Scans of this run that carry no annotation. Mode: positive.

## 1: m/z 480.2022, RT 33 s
Product m/z  rel_int
103.0537  205
120.0808  10000
121.0828  1143
131.0492  461
132.0516  109
148.0771  132
149.0589  1334
150.0621  195
166.0854  9414
167.0610  111
167.0900  1472

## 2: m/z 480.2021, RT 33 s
Product m/z  rel_int
103.0545  144
107.0510  174
120.0465  164
120.0804  10000
121.0835  1033
131.0498  470
148.0598  165
149.0596  1290
150.0662  179
163.0362  100
166.0860  9692
167.0911  793
168.0940  119

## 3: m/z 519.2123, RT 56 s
Product m/z  rel_int
144.0800  247
146.0615  1602
159.0923  472
163.0381  3511
164.0404  235
188.0700  10000
189.0739  2091
205.0975  2142
206.0979  553
337.0991  235

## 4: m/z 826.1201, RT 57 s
Product m/z  rel_int
188.0700  2651
189.0726  315
203.0539  138
205.0967  1320
206.0996  192
622.0290  10000
623.0325  1426
624.0385  198

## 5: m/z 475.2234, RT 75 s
Product m/z  rel_int
144.0804  10000
145.0843  1151
161.1084  1207
195.0111  320

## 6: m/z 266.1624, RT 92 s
Product m/z  rel_int
84.0806  397
112.1126  1788
123.0435  10000
124.0479  953
129.1373  739
137.0597  700
165.0536  883
222.1131  2896
223.1187  443

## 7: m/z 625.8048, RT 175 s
Product m/z  rel_int
246.9236  117
247.9307  127
289.9424  127
329.9593  134
331.9514  273
351.9612  171
393.9716  313
413.9741  204
415.9708  202
455.9883  205
456.9888  179
475.9955  280
476.9945  174
477.9898  508
478.9921  299
540.0066  1031
541.0085  723
558.0146  357
559.0177  330
622.0292  6138
623.0313  10000
624.0342  1759

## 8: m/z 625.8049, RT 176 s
Product m/z  rel_int
291.9384  102
331.9542  212
351.9563  141
353.9549  106
393.9707  383
394.9767  102
413.9739  223
415.9730  251
455.9872  259
456.9907  118
475.9929  264
477.0024  136
477.9906  518
478.9914  335
540.0075  1027
541.0094  856
542.0103  124
558.0176  487
559.0203  294
622.0292  6133
623.0323  10000
624.0343  1543

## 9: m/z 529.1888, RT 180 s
Product m/z  rel_int
220.0943  801
325.1068  486
363.0865  530
365.1053  1136
527.1668  826
529.1887  10000

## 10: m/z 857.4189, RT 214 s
Product m/z  rel_int
163.0394  285
222.1122  384
293.1843  333
384.1693  184
474.2531  149
695.3694  1094
696.3730  605
855.3992  274
857.4199  10000

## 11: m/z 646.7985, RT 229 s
Product m/z  rel_int
135.0816  2830
145.0494  834
149.0971  2043
255.2109  1076
273.2209  1907
337.1047  2576
412.3241  1165
457.2059  10000
457.7054  4595
458.2115  1628
512.2397  2252
512.7421  1768
526.7542  3860
527.2581  2629
527.7587  817
542.2565  2571
542.7458  1318
547.7560  814
556.7673  2988
557.2642  2043
557.7736  854
574.3721  771

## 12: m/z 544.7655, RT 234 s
Product m/z  rel_int
127.0396  428
145.0499  825
145.1029  465
156.1019  443
159.1190  387
161.1341  1833
163.0371  815
255.2073  687
337.1035  784
430.3314  1028
448.3435  470
457.2073  6123
457.7078  3079
458.2079  991
518.2431  392
526.7596  811
527.2415  705
535.7606  10000
536.2555  6338
536.7665  2456
537.2629  802
544.7613  1586

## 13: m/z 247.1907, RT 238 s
Product m/z  rel_int
84.0825  1215
112.1117  2646
113.1150  510
123.0437  10000
124.0465  853
129.1399  884
137.0561  583
184.1720  958
222.1147  1000

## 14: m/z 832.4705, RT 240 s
Product m/z  rel_int
255.2102  704
435.2722  609
545.3489  908
546.3549  315
574.3748  2461
575.3748  868
577.3399  193
592.3853  2325
593.3891  731
634.3951  1486
635.3940  511
652.4073  642
653.4120  260
754.4376  7773
755.4423  3467
756.4420  836
757.4454  179
796.4534  216
814.4592  10000
815.4629  4656
816.4632  1305
817.4629  267

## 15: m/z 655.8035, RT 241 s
Product m/z  rel_int
161.1323  428
255.2101  695
273.2209  2585
274.2241  714
383.2950  1746
384.2989  748
412.3208  3447
413.3245  1832
414.3259  325
430.3316  3918
431.3338  1875
472.3422  1301
473.3480  720
490.3530  627
491.3584  400
574.3736  345
592.3839  10000
593.3878  6655
594.3921  1526
634.3904  436
652.4055  7871
653.4084  5591

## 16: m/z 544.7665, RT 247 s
Product m/z  rel_int
115.0385  411
127.0401  826
145.0502  782
161.1329  1097
255.2124  1053
273.2214  448
414.3357  528
430.3276  1092
435.2746  421
448.3417  728
449.3477  409
457.2060  7559
457.7078  4419
458.2085  984
526.7545  406
527.7629  2262
528.2627  1418
535.7606  10000
536.2625  5806
536.7629  1846
537.2673  740
544.7650  951

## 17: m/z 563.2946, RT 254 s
Product m/z  rel_int
121.0644  440
133.0489  334
145.0495  634
161.1327  623
163.0604  311
255.2111  546
430.3304  665
457.2056  4087
457.7075  1416
458.2070  489
490.3527  738
512.2427  1146
512.7443  468
518.2447  334
526.7560  3730
527.2574  1864
527.7582  609
535.7606  10000
536.2623  4417
536.7635  1147
556.7658  873
557.2665  404

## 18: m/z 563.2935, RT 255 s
Product m/z  rel_int
121.0649  522
127.0407  411
145.0498  1038
163.0605  748
255.2094  457
430.3332  641
456.1986  845
457.2060  3501
457.7094  1110
458.2095  592
490.3531  982
512.2388  1102
512.7396  434
518.2398  487
526.7562  4443
527.2574  2888
527.7610  917
535.7601  10000
536.2640  3950
536.7653  1196
556.7678  905
557.2748  604

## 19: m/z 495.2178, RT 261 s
Product m/z  rel_int
163.0372  765
187.0630  722
196.0664  2423
205.0731  646
213.1648  485
230.1405  575
237.0277  912
242.0734  812
252.1387  522
268.0876  10000
269.0909  860
277.0960  475
365.1113  499
375.1765  456
383.1910  1948
383.6910  1605
405.1833  2328
405.6842  732
406.1869  456
409.1537  803
414.3338  741
493.2892  537

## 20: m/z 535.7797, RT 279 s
Product m/z  rel_int
251.1986  922
337.1045  911
430.3753  847
457.2018  1351
525.7659  1233
526.2687  1157
526.7532  1233
535.7755  10000

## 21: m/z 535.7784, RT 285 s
Product m/z  rel_int
127.0406  422
255.2159  336
430.3609  486
457.1998  629
457.7028  374
458.1987  417
526.7736  1825
535.7791  10000

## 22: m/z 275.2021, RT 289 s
Product m/z  rel_int
91.0558  201
95.0491  166
119.0486  706
120.0560  181
123.0445  325
147.0433  3928
148.0480  378
151.0340  150
153.0182  10000
154.0236  938
155.0276  158
273.0766  1552

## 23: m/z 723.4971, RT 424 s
Product m/z  rel_int
109.1040  605
119.0843  407
123.1146  423
135.1165  498
149.1350  461
175.1515  471
183.0431  1071
261.2219  1488
263.2378  493
335.2558  974
337.0981  926
337.2757  974
407.1878  2018
408.1879  407
595.4806  851
597.4869  10000
598.3835  450
598.4905  4407
599.4954  1365
600.4998  482

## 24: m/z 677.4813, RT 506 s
Product m/z  rel_int
184.0736  2272
239.2359  252
308.2900  283
337.1067  733
365.1369  1315
366.1353  246
551.4980  554
677.4804  10000

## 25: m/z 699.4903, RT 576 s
Product m/z  rel_int
105.0705  254
131.0857  454
145.1023  278
148.9984  329
355.3002  831
356.3041  287
367.2994  301
384.3256  10000
385.3313  2810
386.3322  324
401.3531  5361
402.3549  1053
571.4740  609
573.4860  867
574.4943  289
575.5031  986
576.5073  392
577.5184  338
599.5036  558
600.5029  256
665.5977  4568
666.6010  1388

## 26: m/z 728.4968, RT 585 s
Product m/z  rel_int
95.0868  872
121.1012  766
135.1153  1035
148.9956  2333
155.0107  845
183.0424  1371
277.1808  1757
341.3062  1135
575.5012  1119
589.4461  2052
597.4930  1152
598.4882  3008
599.4970  10000
600.5014  3384
601.5217  2075
602.5198  939
603.5327  5532
604.5425  1818
605.5462  1018
725.5084  1263
726.5054  990
728.4975  9438

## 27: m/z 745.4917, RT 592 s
Product m/z  rel_int
95.0857  447
109.1025  542
121.1015  559
123.1163  352
135.1171  457
148.9971  2998
184.0734  1021
239.2363  797
261.2205  798
313.2755  822
335.2594  591
573.4883  10000
574.4919  4338
575.5015  1617
576.5038  451
597.4846  811
598.4947  366
601.5180  1187
602.5240  493
619.4682  1985
620.4742  968
621.4780  345

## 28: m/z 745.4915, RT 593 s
Product m/z  rel_int
109.1019  550
121.1017  532
148.9972  5981
184.0724  1027
239.2341  587
261.2226  597
263.2388  599
313.2727  714
335.2570  823
467.2542  578
573.4880  10000
574.4920  4380
575.4984  1741
597.4856  833
599.5010  2125
600.5081  1192
601.5172  1571
602.5262  606
619.4693  1938
620.4723  867
621.4839  2472
622.4901  825

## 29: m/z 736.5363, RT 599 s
Product m/z  rel_int
108.0840  100
117.0900  249
123.1186  128
137.1050  118
148.9966  141
166.1290  130
183.0419  164
239.2333  101
261.2205  113
337.2744  164
547.4730  150
548.4902  105
551.5019  738
552.5059  224
573.4941  179
595.4660  282
597.4944  791
598.4988  168
599.5016  814
601.5254  163
611.5072  212
736.5339  10000

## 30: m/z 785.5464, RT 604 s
Product m/z  rel_int
121.1018  219
123.1174  299
161.1326  178
183.0398  469
184.0732  5200
185.0753  308
245.2255  193
263.2371  999
264.2409  177
319.2614  175
337.2762  854
573.4862  560
574.4910  228
597.4863  987
598.4949  359
599.5034  10000
600.5067  4136
601.5096  1039
602.5120  228
664.6251  174
782.5705  459
783.5700  267

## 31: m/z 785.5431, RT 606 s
Product m/z  rel_int
95.0852  287
109.1007  306
123.1179  272
135.1116  179
137.1312  226
183.0424  726
184.0729  4702
185.0735  314
245.2263  229
263.2354  765
264.2404  173
337.2729  883
338.2780  170
573.4877  754
574.4937  244
597.4884  1072
598.4919  436
599.5024  10000
600.5059  3723
601.5097  817
782.5689  613
783.5768  322

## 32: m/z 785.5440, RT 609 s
Product m/z  rel_int
95.0851  223
109.1023  264
123.1161  282
161.1323  216
183.0408  442
184.0735  3875
185.0760  246
245.2251  200
263.2374  795
337.2728  790
338.2807  237
573.4854  601
574.4913  419
597.4880  1101
598.4903  464
599.5029  10000
600.5067  3516
601.5107  1036
602.5190  165
603.5365  170
782.5659  265
783.5774  218

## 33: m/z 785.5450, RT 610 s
Product m/z  rel_int
95.0863  217
109.1015  209
123.1166  214
149.1321  141
183.0412  492
184.0734  3071
185.0777  278
245.2238  225
263.2370  901
264.2426  190
337.2731  717
573.4875  768
574.4916  447
597.4870  1157
598.4913  557
599.5029  10000
600.5068  3784
601.5113  956
602.5148  227
603.5419  193
782.5721  315
783.5764  182

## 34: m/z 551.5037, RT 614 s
Product m/z  rel_int
95.0851  2203
109.1024  1980
119.0866  3296
121.1015  2535
123.1169  1520
145.0983  1616
157.1011  2424
171.1167  1457
177.1648  2520
183.1154  1869
187.1497  1822
189.1637  1980
195.1149  2092
205.1648  1680
209.1336  2108
239.2361  1791
282.2793  2314
295.2664  1363
296.2569  1774
313.2823  1426
473.3704  1743
551.5074  10000

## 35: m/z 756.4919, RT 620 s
Product m/z  rel_int
109.1003  151
121.1003  225
123.1170  156
135.1178  189
183.0418  415
184.0727  1041
239.2371  519
261.2213  362
313.2736  422
317.2457  152
335.1534  182
335.2586  354
421.2697  155
573.3446  153
573.4872  10000
574.4924  3389
575.4976  685
629.4770  164
629.5499  559
630.5555  226
631.5657  144
756.4919  1735

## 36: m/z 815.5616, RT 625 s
Product m/z  rel_int
115.0886  491
116.0693  748
118.0869  2766
123.0941  466
183.0389  859
184.0724  2178
337.2778  681
389.2497  834
573.4869  2969
574.4943  1399
599.5009  1515
600.5105  1313
601.5214  644
629.5557  2190
631.5628  877
687.6315  2000
688.6570  908
815.5607  10000

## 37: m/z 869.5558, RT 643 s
Product m/z  rel_int
173.0799  63
184.0762  64
330.1563  64
512.2027  111
519.2330  105
520.2352  104
531.2358  132
533.1888  92
533.2543  2151
534.2580  892
535.2684  220
548.2759  76
573.4889  81
591.2627  120
592.2698  2192
593.1395  81
593.2745  5347
594.2786  2064
595.2866  376
596.2872  71
599.5048  121
869.5587  10000

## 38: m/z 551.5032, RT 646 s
Product m/z  rel_int
107.0854  2149
109.1001  3788
119.0859  3866
121.1039  1755
133.0996  2209
135.1186  2012
145.0990  3571
147.1146  1933
157.0999  4438
159.1178  2722
173.1347  4043
177.1619  1795
185.1343  1854
205.1581  2170
239.2354  2288
282.2804  1538
494.0030  1795
534.5624  2111
551.5055  10000

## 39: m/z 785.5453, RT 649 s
Product m/z  rel_int
81.0707  199
95.0849  171
109.1016  214
123.1174  281
135.1170  226
137.1319  181
155.0103  174
161.1314  179
183.0406  674
184.0719  397
245.2283  263
263.2368  843
335.2557  213
337.2771  749
573.4888  961
574.4907  586
575.4988  196
597.4859  548
598.4874  208
599.5040  10000
600.5071  4058
601.5121  1277

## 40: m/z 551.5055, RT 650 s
Product m/z  rel_int
95.0870  2292
96.0894  2216
121.1081  2292
133.0989  2292
145.0980  3399
147.1168  2065
494.0067  2267
551.5008  10000

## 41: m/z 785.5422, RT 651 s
Product m/z  rel_int
81.0707  195
109.1016  247
123.1169  213
135.1164  235
175.1475  179
183.0418  628
184.0739  370
201.0486  163
263.2389  590
337.2718  695
338.2730  202
339.1623  220
573.4872  1161
574.4910  463
575.4923  189
597.4898  444
598.4920  291
599.5031  10000
600.5077  3354
601.5072  958
602.5106  197
657.5787  171

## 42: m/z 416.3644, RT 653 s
Product m/z  rel_int
95.0861  108
122.0718  294
123.0798  359
135.0816  171
149.0951  104
150.0672  1737
151.0752  10000
152.0799  1244
163.0750  161
163.1123  124
164.0833  186
165.0929  106
173.0961  128
176.0816  111
177.0903  789
178.0937  128
191.1062  1692
192.1104  212
205.1217  349
416.3655  2119

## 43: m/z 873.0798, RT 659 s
Product m/z  rel_int
157.1245  325
203.1268  277
229.1362  260
359.2045  260
417.2357  394
475.2841  406
533.2523  542
533.3376  492
534.2700  301
573.5004  267
591.3743  618
593.2700  711
594.2784  344
649.4073  542
650.4072  277
707.4481  644
765.4885  282
850.0709  277
869.5510  764
870.5720  831
871.5692  253
873.0778  10000

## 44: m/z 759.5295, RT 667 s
Product m/z  rel_int
109.1022  189
121.1022  184
133.1007  170
135.1148  209
183.0405  502
184.0717  190
227.0369  201
239.2355  307
261.2188  481
313.2735  565
317.2504  200
335.2563  326
573.4875  10000
574.4903  3479
575.4980  1142
576.5046  251
577.5081  205
630.5530  327
631.5480  199
756.4596  464
756.9897  260
757.4977  257

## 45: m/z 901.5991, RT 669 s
Product m/z  rel_int
87.0445  408
99.0819  256
157.1255  300
177.1131  204
200.1263  200
203.1247  200
359.2014  230
417.2431  551
475.2921  734
533.3300  460
534.3306  223
591.3685  504
592.3737  324
649.4174  514
707.4612  786
708.4560  258
765.5004  261
823.5298  343
882.5915  272
899.1181  504
899.6293  298
901.5978  10000

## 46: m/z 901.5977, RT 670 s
Product m/z  rel_int
87.0436  239
157.1233  239
175.1341  236
200.1213  399
203.1217  231
417.2480  284
475.2812  298
533.3372  367
591.3801  360
649.4069  344
650.4294  193
707.4558  534
765.4990  384
899.1214  241
899.5807  181
901.5981  10000

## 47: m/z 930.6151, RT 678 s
Product m/z  rel_int
87.0451  337
99.0850  210
117.0915  307
157.1164  243
200.1233  249
319.2162  365
417.2476  340
475.2821  489
533.3300  574
591.3752  527
649.4114  434
707.4824  235
708.4632  257
737.4963  348
765.5077  389
881.6022  210
882.6016  265
928.1442  627
928.6322  411
930.6195  10000

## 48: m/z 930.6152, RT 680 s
Product m/z  rel_int
87.0443  228
117.0928  335
157.1232  245
200.1226  255
258.1602  190
291.2251  205
417.2457  431
475.2918  408
531.3159  245
533.3282  375
534.3293  176
591.3779  410
649.4133  435
707.4570  393
765.4954  565
766.4939  247
823.5209  180
881.5816  419
928.1437  327
928.6462  276
930.6179  10000

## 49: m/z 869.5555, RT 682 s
Product m/z  rel_int
533.2546  911
534.2504  400
592.2707  2834
593.2754  10000
594.2801  3765
595.2789  657
869.5574  3909

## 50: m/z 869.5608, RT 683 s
Product m/z  rel_int
533.2543  804
534.2628  543
592.2699  3142
593.2756  10000
594.2798  3457
595.2779  917
869.5557  3965

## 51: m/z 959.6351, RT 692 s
Product m/z  rel_int
99.0824  322
159.1396  269
229.1436  284
417.2524  371
475.2843  254
533.3319  260
591.3644  389
649.4101  249
707.4532  500
765.5048  368
824.5499  295
957.1592  602
957.6610  544
959.6367  10000

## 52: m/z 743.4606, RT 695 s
Product m/z  rel_int
119.0844  477
135.1182  432
148.9969  10000
167.0086  754
263.2376  551
301.2101  540
323.1977  385
465.2362  1324
466.2386  430
467.2547  1046
487.2217  890
573.4901  1305
574.4849  681
597.4874  953
598.4985  432
599.5029  6216
600.5076  1929
601.5166  367
619.4671  637
621.4847  4980
622.4920  1620
743.4619  7192

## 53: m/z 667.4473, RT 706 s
Product m/z  rel_int
389.2424  200
394.2373  198
399.2389  225
417.2463  353
423.2570  205
447.2918  258
452.2766  223
475.2953  190
481.3064  348
505.3316  195
510.3269  213
525.3477  203
621.4213  193
651.4360  381
651.7661  511
652.1001  268
665.4144  243
665.5547  190
667.4485  10000

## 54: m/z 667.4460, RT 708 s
Product m/z  rel_int
117.0931  266
438.2896  305
447.2878  332
452.2934  302
467.3065  253
481.7975  280
496.2643  288
539.3488  327
591.3608  220
651.4410  272
651.7612  362
652.0964  340
667.4502  10000

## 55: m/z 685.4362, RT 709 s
Product m/z  rel_int
609.3976  52
685.4364  10000

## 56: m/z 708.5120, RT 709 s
Product m/z  rel_int
148.9963  442
365.1372  763
439.2032  837
495.2648  4026
496.2692  1624
551.2578  405
551.3273  6997
552.3337  2090
553.3354  712
607.3926  10000
608.3943  4124
609.4045  717
663.4515  8047
664.4557  4165
665.4582  507
687.4696  577
705.4626  712
705.7890  377
708.5060  386

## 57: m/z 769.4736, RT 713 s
Product m/z  rel_int
101.0711  339
102.0744  280
110.0730  551
148.9955  861
170.9807  499
195.0050  336
323.1959  499
325.2073  710
326.2107  349
465.2427  248
467.2508  590
487.2215  557
488.2200  290
489.2315  916
491.2488  300
625.5163  310
647.5082  460
766.4432  293
767.4579  2327
769.4747  10000

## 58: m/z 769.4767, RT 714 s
Product m/z  rel_int
109.1014  207
148.9972  598
183.0387  340
195.0025  217
323.1945  223
325.2086  1207
327.2270  247
465.2356  353
466.2390  247
467.2658  701
469.2710  256
487.2218  473
488.2238  209
489.2379  1096
491.2483  449
599.4985  253
625.5189  370
647.5003  264
648.5021  217
767.4649  2559
769.4767  10000

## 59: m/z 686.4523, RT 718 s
Product m/z  rel_int
417.2468  403
423.2576  252
475.2832  591
476.2802  256
510.3261  300
533.3265  256
670.7822  463
671.1163  390
671.4427  827
683.3876  243
683.9522  252
684.4518  345
686.4493  10000

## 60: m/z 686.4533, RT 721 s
Product m/z  rel_int
417.2317  347
481.3094  369
510.3382  356
561.4813  423
615.4926  1378
616.4988  527
671.4574  644
686.4500  10000

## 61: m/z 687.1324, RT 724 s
Product m/z  rel_int
670.7701  330
685.4384  1366
687.1326  10000

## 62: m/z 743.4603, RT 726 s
Product m/z  rel_int
148.9970  5317
167.0082  643
170.9794  591
263.2352  321
301.2133  845
323.1953  571
443.2493  350
465.2410  1078
466.2444  387
467.2514  1053
487.2187  975
597.4844  513
598.4930  367
599.5070  3171
600.5073  942
601.5106  314
619.4686  1508
620.4805  425
621.4855  2499
622.4880  1188
639.4967  308
743.4611  10000

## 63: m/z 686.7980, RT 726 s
Product m/z  rel_int
409.2695  610
423.7576  422
438.2892  495
505.3364  505
615.4934  362
686.7985  10000

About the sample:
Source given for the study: food metagenome
Acquired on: maXis
Extract: ethanol
Material: food and beverage
Method: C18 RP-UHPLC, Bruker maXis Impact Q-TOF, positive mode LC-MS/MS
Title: Global Foodomics dataset 3500
Repository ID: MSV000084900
